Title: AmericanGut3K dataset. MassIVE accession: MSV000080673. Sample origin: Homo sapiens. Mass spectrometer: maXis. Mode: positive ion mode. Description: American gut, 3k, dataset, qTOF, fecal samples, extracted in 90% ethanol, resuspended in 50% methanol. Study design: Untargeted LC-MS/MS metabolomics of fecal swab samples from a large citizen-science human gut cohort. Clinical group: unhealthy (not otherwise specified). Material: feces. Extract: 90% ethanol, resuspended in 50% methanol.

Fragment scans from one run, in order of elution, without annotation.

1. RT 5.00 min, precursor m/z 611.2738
129.0683 | 16
171.1149 | 23
229.1615 | 15
343.1246 | 14
431.1983 | 19
491.2233 | 26
551.2485 | 28
609.3425 | 16
609.5001 | 13
611.2698 | 100

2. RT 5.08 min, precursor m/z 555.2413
131.0834 | 16
173.1299 | 18
231.1764 | 7
375.1802 | 13
433.2193 | 7
435.2093 | 7
493.2340 | 10
495.2104 | 11
553.2605 | 54
555.2424 | 100

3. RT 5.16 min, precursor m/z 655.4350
147.1155 | 16
307.2421 | 14
325.2500 | 49
335.2378 | 10
353.2459 | 18
371.2574 | 100
372.2630 | 24
389.2680 | 43
390.2736 | 13
655.4411 | 19

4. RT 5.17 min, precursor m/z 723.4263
80.0571 | 3
337.2312 | 7
338.2285 | 4
355.2711 | 4
371.2603 | 3
374.2713 | 4
411.2510 | 100
412.2548 | 37
413.2632 | 18
721.4636 | 3

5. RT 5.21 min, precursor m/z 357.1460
81.0712 | 7
97.0973 | 9
120.0899 | 7
145.9837 | 9
188.0960 | 9
235.2043 | 8
310.0088 | 11
332.1716 | 7
355.2580 | 14
357.1472 | 100

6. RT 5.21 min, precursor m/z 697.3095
254.1323 | 10
281.2365 | 10
398.2008 | 11
411.1998 | 13
577.2542 | 16
622.0255 | 14
637.2756 | 16
638.2854 | 15
639.3030 | 12
697.3084 | 100

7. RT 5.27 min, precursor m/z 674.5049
117.0906 | 92
175.1327 | 77
233.1765 | 40
246.0765 | 22
291.2226 | 45
407.3134 | 22
442.3611 | 23
465.3464 | 32
657.4836 | 67
674.5112 | 100

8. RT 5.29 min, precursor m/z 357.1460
93.0694 | 8
211.2290 | 9
221.1582 | 11
256.2256 | 11
275.2012 | 8
314.1870 | 16
332.3051 | 8
333.1872 | 8
335.1723 | 8
357.1470 | 100

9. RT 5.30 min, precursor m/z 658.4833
89.0613 | 16
117.0912 | 98
118.8487 | 18
175.1309 | 100
233.1703 | 41
357.2168 | 15
405.1601 | 15
535.2756 | 15
655.3333 | 16
656.2771 | 15

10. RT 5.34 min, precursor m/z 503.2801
133.0830 | 33
177.1344 | 10
187.1454 | 18
247.1727 | 19
447.2002 | 11
457.2837 | 12
460.1497 | 17
477.1762 | 11
501.3263 | 12
503.2814 | 100

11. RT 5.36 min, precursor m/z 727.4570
115.0772 | 7
337.1128 | 7
358.2780 | 9
413.2707 | 12
415.2824 | 100
416.2818 | 44
417.2872 | 15
433.2892 | 19
721.3202 | 7
725.3309 | 15

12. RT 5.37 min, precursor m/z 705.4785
149.1288 | 7
195.1349 | 9
221.1514 | 7
261.1870 | 7
321.2637 | 6
355.2678 | 9
356.2644 | 9
357.2770 | 100
358.2813 | 14
373.2797 | 14

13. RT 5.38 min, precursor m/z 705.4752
183.1124 | 9
201.1625 | 9
215.1777 | 16
229.1968 | 11
339.2679 | 10
355.2641 | 23
357.2787 | 100
358.2835 | 23
371.1571 | 13
373.2753 | 22

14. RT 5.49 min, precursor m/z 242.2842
85.1006 | 13
99.1176 | 5
140.1445 | 8
201.8686 | 6
242.2848 | 100

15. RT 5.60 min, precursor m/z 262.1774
147.1178 | 5
173.0916 | 10
176.0767 | 7
215.1292 | 8
229.1430 | 32
230.1528 | 5
231.1525 | 4
244.1684 | 58
245.1735 | 20
262.1798 | 100

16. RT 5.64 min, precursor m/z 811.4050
131.0860 | 45
181.1026 | 57
451.2519 | 47
631.3096 | 64
690.3307 | 49
691.3335 | 72
731.3770 | 55
745.3454 | 46
751.3506 | 100
767.3174 | 46

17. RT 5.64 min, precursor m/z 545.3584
131.0827 | 9
199.1739 | 16
265.2173 | 11
332.2280 | 11
336.6949 | 15
498.8094 | 10
499.3979 | 9
542.2894 | 13
543.0214 | 13
545.3624 | 100

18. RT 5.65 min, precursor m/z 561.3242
201.1619 | 40
241.1970 | 10
243.2046 | 10
259.2031 | 13
440.2731 | 11
457.2771 | 13
499.2769 | 10
512.3239 | 10
558.3085 | 17
561.3262 | 100

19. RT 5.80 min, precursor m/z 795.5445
117.0921 | 3
205.0137 | 3
244.1121 | 4
265.1674 | 3
313.2747 | 13
454.2849 | 17
455.2975 | 10
615.3175 | 3
791.5803 | 4
795.5460 | 100

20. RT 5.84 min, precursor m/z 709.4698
89.0620 | 4
137.1374 | 4
371.1602 | 15
373.1828 | 4
385.1791 | 5
649.3243 | 4
705.4503 | 7
707.3947 | 3
707.4641 | 10
709.4733 | 100

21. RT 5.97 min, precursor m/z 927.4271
117.0704 | 21
565.3300 | 19
687.3300 | 16
826.5646 | 23
847.6191 | 17
865.4097 | 23
866.4143 | 25
869.4014 | 19
925.4454 | 74
927.4210 | 100

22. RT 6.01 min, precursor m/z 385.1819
129.1035 | 6
133.0665 | 6
159.1153 | 9
201.1512 | 6
215.1409 | 6
227.1967 | 7
239.0872 | 6
268.1057 | 6
362.2413 | 8
385.1763 | 100

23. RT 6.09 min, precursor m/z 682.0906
89.0600 | 38
133.0839 | 80
177.1125 | 53
221.1383 | 26
265.1636 | 31
291.2320 | 29
679.4464 | 37
680.0964 | 36
680.4349 | 58
682.0849 | 100

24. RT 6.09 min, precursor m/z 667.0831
89.0599 | 100
133.0847 | 90
166.0889 | 28
177.1120 | 44
221.1338 | 40
451.2300 | 22
659.7537 | 26
663.7707 | 22
665.4186 | 42
667.0755 | 81

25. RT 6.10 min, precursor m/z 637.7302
87.0426 | 34
89.0604 | 57
133.0849 | 59
134.0887 | 30
177.1129 | 62
247.2081 | 26
451.2243 | 45
632.3799 | 30
636.0745 | 26
637.7281 | 100

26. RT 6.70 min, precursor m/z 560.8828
89.0579 | 100
133.0837 | 39
177.1136 | 47
221.1376 | 37
232.1296 | 29
259.2428 | 43
265.1657 | 33
333.7292 | 29
552.3671 | 54
560.8857 | 50

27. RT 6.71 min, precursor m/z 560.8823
89.0608 | 100
109.1031 | 26
133.0851 | 59
177.1132 | 28
188.1036 | 51
362.2223 | 26
552.3647 | 36
552.8729 | 40
553.3778 | 31
559.3140 | 26

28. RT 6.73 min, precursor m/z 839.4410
537.3548 | 6
539.3412 | 8
599.3510 | 12
659.3791 | 17
660.3735 | 10
719.3857 | 9
779.4353 | 23
837.4637 | 32
837.5607 | 10
839.4425 | 100

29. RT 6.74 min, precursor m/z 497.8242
89.0598 | 34
133.0867 | 16
177.1107 | 24
375.2522 | 16
376.2542 | 11
435.2691 | 18
486.3253 | 13
495.2953 | 100
496.2972 | 39
497.8236 | 99

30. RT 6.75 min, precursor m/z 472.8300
89.0590 | 100
133.0848 | 58
177.1110 | 38
188.1042 | 42
221.1357 | 19
232.1269 | 18
254.1435 | 25
373.7141 | 14
464.3187 | 23
464.8146 | 34

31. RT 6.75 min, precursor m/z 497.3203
85.1020 | 12
133.0844 | 17
144.0757 | 7
177.1103 | 15
375.2493 | 9
435.2700 | 10
486.3289 | 15
494.8401 | 8
495.2930 | 73
497.3219 | 100

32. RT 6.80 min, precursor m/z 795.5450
89.0584 | 1
133.0845 | 1
177.1133 | 1
774.5581 | 1
791.5934 | 5
792.5956 | 2
793.4962 | 1
793.5979 | 1
795.5457 | 100

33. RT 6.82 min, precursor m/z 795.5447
133.0845 | 1
774.5732 | 1
791.5928 | 4
792.5987 | 2
793.4354 | 1
793.4964 | 1
793.6072 | 1
795.5460 | 100

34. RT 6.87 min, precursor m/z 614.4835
85.1002 | 4
89.0586 | 23
99.1147 | 3
133.0844 | 14
177.1129 | 9
271.2621 | 5
415.2473 | 3
597.4561 | 34
598.4624 | 10
614.4859 | 100

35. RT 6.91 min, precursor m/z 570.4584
89.0591 | 31
133.0849 | 27
177.1102 | 12
255.2318 | 5
271.2636 | 7
371.2268 | 8
553.4321 | 71
554.4335 | 19
555.4367 | 5
570.4589 | 100

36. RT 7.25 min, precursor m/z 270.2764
153.1258 | 47
172.0668 | 40
228.2348 | 100
230.1347 | 53
237.0805 | 37
253.2024 | 52

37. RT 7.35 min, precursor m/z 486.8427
89.0596 | 100
133.0845 | 55
177.1070 | 21
188.0987 | 19
221.1378 | 17
243.1481 | 17
283.2595 | 22
373.2096 | 64
478.3296 | 24
478.8273 | 26

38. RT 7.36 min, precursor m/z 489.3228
89.0580 | 14
133.0834 | 25
155.0969 | 9
177.1109 | 24
188.1073 | 13
283.2619 | 35
373.2220 | 9
478.3294 | 16
487.3470 | 13
489.3253 | 100

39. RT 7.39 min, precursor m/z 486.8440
89.0616 | 54
102.0659 | 85
133.0881 | 52
144.0777 | 100
232.1291 | 42
254.1482 | 63
265.1662 | 70
305.2483 | 46
373.2196 | 57
478.3221 | 50

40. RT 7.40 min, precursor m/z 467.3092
89.0595 | 11
133.0854 | 17
177.1115 | 10
188.1021 | 5
199.1279 | 5
221.1408 | 8
283.2617 | 12
293.2055 | 6
351.1981 | 12
467.3092 | 100

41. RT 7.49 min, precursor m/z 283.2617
83.0845 | 6
99.0789 | 3
111.1170 | 3
123.1144 | 4
207.1777 | 3
211.1393 | 6
222.1173 | 4
242.2831 | 4
259.8952 | 4
283.2649 | 100

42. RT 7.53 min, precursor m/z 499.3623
243.1544 | 2
268.7761 | 2
334.1828 | 2
485.9135 | 2
495.6048 | 2
496.2865 | 2
496.3397 | 6
496.8310 | 10
497.3375 | 7
499.3627 | 100

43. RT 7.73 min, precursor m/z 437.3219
87.0426 | 4
98.9833 | 100
169.0479 | 5
229.1971 | 7
279.2334 | 4
317.2405 | 4
318.2066 | 4
435.1835 | 4
435.3004 | 6
437.3209 | 83

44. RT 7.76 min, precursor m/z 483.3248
89.0581 | 7
133.0941 | 8
156.0630 | 7
299.0524 | 7
312.2944 | 7
317.2356 | 7
363.3159 | 8
436.2356 | 7
481.3464 | 100
483.3282 | 71

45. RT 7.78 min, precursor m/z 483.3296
133.0783 | 12
141.1248 | 15
173.1344 | 11
191.0700 | 11
211.8477 | 11
263.2003 | 10
380.3656 | 11
387.0475 | 11
481.3529 | 100
483.3302 | 75

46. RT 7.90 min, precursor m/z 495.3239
87.0467 | 6
89.0594 | 16
133.0847 | 13
134.0890 | 5
177.1093 | 10
311.2939 | 88
312.2980 | 28
484.3341 | 6
493.3528 | 6
495.3235 | 100

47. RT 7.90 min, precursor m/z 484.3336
89.0629 | 8
145.0818 | 8
232.1352 | 12
311.2918 | 100
312.2992 | 21
352.2090 | 8
377.2205 | 8
393.2230 | 9
469.2913 | 19
481.3436 | 14

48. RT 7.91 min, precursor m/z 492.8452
89.0601 | 12
97.1002 | 4
133.0835 | 15
177.1111 | 5
183.1026 | 4
297.2803 | 16
298.2789 | 7
311.2958 | 100
312.2975 | 15
484.3368 | 5

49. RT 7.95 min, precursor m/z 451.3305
89.0610 | 41
98.9830 | 32
177.0869 | 13
177.1072 | 21
183.1723 | 15
201.1474 | 12
267.2726 | 21
311.2916 | 100
312.2961 | 16
403.3737 | 11

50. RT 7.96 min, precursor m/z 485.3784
115.1126 | 3
124.0854 | 3
267.2769 | 3
311.2570 | 3
311.2950 | 7
312.2910 | 3
355.2822 | 2
483.3309 | 23
483.4204 | 3
485.3817 | 100

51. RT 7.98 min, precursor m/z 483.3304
87.0449 | 11
206.1319 | 12
274.1124 | 11
283.2582 | 17
311.3050 | 19
338.3405 | 10
463.3973 | 17
465.4136 | 10
467.3623 | 10
483.3311 | 100

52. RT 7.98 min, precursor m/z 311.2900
138.0454 | 93
156.1701 | 100
242.8659 | 57
267.1305 | 90
270.2755 | 53

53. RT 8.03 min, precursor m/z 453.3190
97.0990 | 6
98.9865 | 11
127.1118 | 4
154.9757 | 4
180.9327 | 5
185.8651 | 4
193.1897 | 4
351.3634 | 5
395.3102 | 4
453.3201 | 100

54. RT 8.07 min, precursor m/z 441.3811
87.0429 | 21
149.1280 | 20
201.1631 | 14
272.9930 | 15
298.2199 | 14
311.2939 | 100
344.1518 | 14
401.3459 | 12
411.3589 | 18
425.3185 | 18

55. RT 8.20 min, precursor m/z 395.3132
95.0067 | 5
147.1172 | 3
169.1021 | 4
175.0737 | 6
193.1604 | 5
351.2592 | 3
375.1691 | 3
393.2240 | 4
393.3222 | 11
395.3102 | 100

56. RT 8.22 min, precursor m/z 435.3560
98.9838 | 100
116.9944 | 13
197.0100 | 8
311.2946 | 69
312.2961 | 36
313.2975 | 6
417.3632 | 5
419.3813 | 5
433.3023 | 7
433.3846 | 5

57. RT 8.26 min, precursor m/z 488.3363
89.0600 | 43
124.0807 | 26
133.0846 | 47
155.0992 | 31
177.1110 | 38
221.1351 | 13
297.3128 | 12
325.3093 | 12
351.2044 | 19
488.3346 | 100

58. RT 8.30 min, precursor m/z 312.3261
88.0761 | 4
111.0811 | 4
116.1069 | 3
141.0744 | 4
143.0733 | 3
149.1335 | 2
191.1820 | 4
214.2156 | 4
310.2939 | 5
312.3269 | 100

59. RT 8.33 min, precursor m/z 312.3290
233.2299 | 8
242.2388 | 4
268.0721 | 4
279.2318 | 5
285.1726 | 7
312.3267 | 100

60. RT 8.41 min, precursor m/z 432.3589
98.9841 | 100
109.1000 | 9
152.0778 | 12
164.0810 | 10
190.0973 | 13
191.1048 | 24
192.1065 | 11
217.0006 | 8
414.3481 | 9
432.3592 | 10
